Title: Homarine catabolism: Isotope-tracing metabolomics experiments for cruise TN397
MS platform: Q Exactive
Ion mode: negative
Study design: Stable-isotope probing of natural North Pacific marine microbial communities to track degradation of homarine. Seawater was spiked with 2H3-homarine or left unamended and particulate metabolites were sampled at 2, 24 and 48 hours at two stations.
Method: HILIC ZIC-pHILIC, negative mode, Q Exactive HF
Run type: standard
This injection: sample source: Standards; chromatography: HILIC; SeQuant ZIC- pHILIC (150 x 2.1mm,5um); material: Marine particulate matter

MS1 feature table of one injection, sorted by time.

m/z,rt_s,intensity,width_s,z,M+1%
107.0603,817,4.8e4,7,-,-
230.1046,817,4.7e4,17,-,-
123.0299,817,4.7e4,6,-,-
96.0192,817,4.6e4,16,-,-
141.0296,817,4.5e4,7,-,-
155.0454,817,3.9e4,7,-,-
112.0505,817,3.9e4,6,-,-
132.9833,818,3.6e5,7,-,-
196.0624,818,6.4e4,25,-,-
171.0056,818,4.4e4,12,-,-
95.9749,818,4.3e4,12,-,-
61.0362,819,1.1e5,13,-,-
61.0043,819,6.3e4,48,-,-
90.0086,820,4.8e5,9,-,-
143.0354,820,8.4e4,7,-,-
142.0401,820,7.2e4,64,-,-
426.0226,820,6.5e4,22,-,-
141.0659,820,5.2e4,11,-,-
466.0026,820,5.2e4,20,-,-
170.0464,820,5.2e4,7,-,-
176.0459,820,5.1e4,16,-,-
135.0190,820,4.0e4,21,-,-
191.9751,822,6.1e4,30,-,-
99.0076,822,4.7e4,6,-,-
117.9277,822,4.3e4,7,-,-
114.0549,822,3.7e4,26,-,-
83.9930,822,3.6e4,10,-,-
174.0666,823,1.0e5,31,-,-
168.0409,823,5.0e4,6,-,-
135.9700,823,4.5e4,10,-,-
228.0698,825,5.3e4,9,-,-
115.0040,825,4.7e4,17,-,-
223.0737,825,3.9e4,9,-,-
111.0189,826,2.2e5,75,-,-
203.0933,826,8.2e4,40,-,-
129.0296,826,7.6e4,32,-,-
125.0710,826,6.4e4,16,-,-
137.0540,826,5.9e4,29,-,-
230.8969,826,4.9e4,10,-,-
164.0651,828,3.6e4,14,-,-
282.0205,829,2.0e5,12,2,23
61.9981,830,1.2e5,111,-,-
214.0812,830,8.7e4,15,-,-
587.0171,830,4.6e4,6,-,-
211.9121,830,4.5e4,16,-,-
226.9270,831,1.3e5,9,-,-
61.0269,831,8.9e4,11,-,-
187.9462,831,5.4e4,9,-,-
243.0998,831,4.6e4,18,-,-
165.0186,831,4.2e4,21,-,-
114.9251,832,1.3e5,7,-,-
190.9397,832,9.6e4,10,-,-
158.0716,832,7.0e4,56,-,-
228.9246,832,6.9e4,5,-,-
68.0242,832,5.8e4,9,-,-
154.0613,832,5.3e4,21,-,-
115.0502,832,5.2e4,32,-,-
121.0590,832,5.0e4,18,-,-
96.0444,832,4.4e4,12,-,-
115.0057,832,4.4e4,7,-,-
118.0036,832,4.3e4,6,-,-
171.1383,832,4.2e4,10,-,-
61.0016,833,2.3e5,6,-,-
71.0126,833,1.7e5,16,-,-
61.0362,833,8.4e4,22,-,-
141.0296,833,3.7e4,25,-,-
284.9180,834,5.2e4,12,-,-
113.0233,836,5.0e4,6,-,-
122.0237,837,4.2e4,15,-,-
110.0349,839,3.8e5,25,-,-
111.0553,839,3.5e5,29,-,-
210.0782,839,7.6e4,62,-,-
119.0353,839,5.7e4,42,-,-
84.0443,839,5.5e4,10,-,-
193.0726,839,5.5e4,39,-,-
117.9275,839,3.6e4,8,-,-
121.0397,840,2.8e5,11,-,-
84.0191,840,1.5e5,5,-,-
94.0035,840,1.3e5,5,-,-
225.0890,840,6.6e4,8,-,-
116.0343,840,6.1e4,71,-,-
178.0616,840,6.1e4,19,-,-
176.0458,840,5.7e4,9,-,-
176.0823,840,4.7e4,12,-,-
108.0444,840,4.5e4,28,-,-
137.0710,840,4.3e4,7,-,-
99.0552,841,4.4e4,27,-,-
194.9054,843,5.9e4,19,-,-
204.0886,843,4.9e4,30,-,-
200.0573,843,3.9e4,10,-,-
177.0411,843,3.8e4,17,-,-
112.0505,843,3.7e4,10,-,-
133.0397,844,1.7e5,4,-,-
213.0890,844,6.0e4,6,-,-
149.0541,844,5.3e4,11,-,-
97.0032,844,5.0e4,32,-,-
119.0478,844,4.5e4,8,-,-
230.1047,844,4.3e4,15,-,-
80.0242,844,4.1e4,7,-,-
155.0354,844,4.1e4,24,-,-
109.0508,844,3.7e4,9,-,-
159.0303,845,5.2e4,36,-,-
180.5211,846,5.4e4,19,-,-
168.9806,846,4.0e4,11,-,-
93.0002,847,5.0e4,4,-,-
61.0050,847,5.0e4,5,-,-
171.1382,847,4.5e4,12,-,-
93.0195,847,3.7e4,9,-,-
107.0433,848,3.2e5,14,-,-
363.0547,848,5.3e4,9,-,-
115.0057,848,4.4e4,16,-,-
112.0141,850,5.8e4,27,-,-
229.0115,850,4.2e4,9,-,-
146.0238,850,4.0e4,6,-,-
362.0511,851,3.1e5,15,-,-
117.0193,851,7.6e4,7,-,-
132.9833,852,4.4e5,34,-,-
176.0823,852,5.2e4,20,-,-
61.1154,853,2.2e5,12,-,-
61.0368,853,5.6e4,4,-,-
205.0727,854,5.0e4,12,-,-
220.9703,854,4.9e4,7,-,-
98.0236,855,2.6e5,48,-,-
68.0242,855,7.1e4,5,-,-
96.0192,855,4.6e4,23,-,-
122.0349,856,4.1e5,6,-,-
95.0240,856,3.5e5,15,-,-
61.0013,856,3.0e5,5,-,-
148.0620,856,6.0e4,22,-,-
154.0613,856,4.8e4,20,-,-
126.0299,856,4.6e4,19,-,-
110.0430,857,9.4e4,21,-,-
225.0891,857,5.4e4,19,-,-
263.4755,858,8.2e4,14,-,-
84.0444,858,3.8e4,11,-,-
76.9902,859,3.0e5,34,-,-
214.0805,859,9.1e4,34,-,-
93.0195,859,5.2e4,20,-,-
194.9055,859,4.8e4,20,-,-
133.9841,860,1.2e5,42,-,-
206.9520,860,9.8e4,41,-,-
191.9751,860,6.3e4,38,-,-
192.9719,860,5.8e4,36,-,-
99.0077,860,3.9e4,12,-,-
61.0270,860,9.7e4,20,-,-
205.1594,860,6.2e4,50,-,-
198.9558,861,3.6e4,10,-,-
131.0354,862,4.6e5,7,-,-
82.0399,862,4.5e5,12,-,-
122.0349,862,3.4e5,11,-,-
118.0400,862,3.4e5,11,-,-
95.0239,862,2.9e5,5,-,-
125.0346,862,1.3e5,44,-,-
117.0447,862,5.0e4,6,-,-
162.0302,862,4.5e4,8,-,-
132.0194,863,4.9e4,6,-,-
149.9618,863,4.6e4,8,-,-
149.0541,863,4.4e4,11,-,-
151.0616,863,3.8e4,7,-,-
166.0536,865,2.0e5,135,-,-
309.5069,865,8.1e4,21,-,-
150.9585,865,6.0e4,21,-,-
156.9423,865,5.8e4,60,-,-
171.1383,865,5.7e4,18,-,-
61.0430,865,5.1e4,31,-,-
94.0035,865,5.1e4,12,-,-
151.0505,865,4.8e4,24,-,-
136.0507,866,3.5e5,98,-,-
95.0239,866,2.6e5,108,-,-
742.0693,866,1.3e5,15,-,-
527.9584,866,8.8e4,25,-,-
183.0670,866,5.9e4,57,-,-
154.0613,866,4.5e4,7,-,-
228.0888,866,4.0e4,9,-,-
117.9277,866,3.6e4,7,-,-
134.0462,868,5.0e4,27,-,-
172.9762,870,7.8e4,51,-,-
80.0106,870,4.7e4,31,-,-
203.0934,870,4.1e4,14,-,-
61.0270,873,8.9e4,9,-,-
215.0094,873,5.2e4,7,-,-
200.0937,873,4.7e4,39,-,-
165.0187,873,3.8e4,7,-,-
98.9657,873,1.6e5,56,-,-
85.0395,873,4.1e4,19,-,-
96.0192,875,4.0e4,9,-,-
96.9837,876,4.9e4,30,-,-
126.9877,876,4.1e4,8,-,-
61.1153,877,2.3e5,49,-,-
79.9562,877,1.8e5,16,-,-
212.9888,877,9.7e4,18,-,-
230.9996,877,7.4e4,17,-,-
139.9691,877,4.7e4,9,-,-
84.0443,877,4.2e4,11,-,-
82.0399,878,4.1e5,6,-,-
191.0192,878,3.8e5,17,-,-
305.0690,878,9.9e4,13,-,-
87.0440,879,2.4e5,27,-,-
178.9500,879,1.2e5,6,-,-
111.0077,879,5.3e4,18,-,-
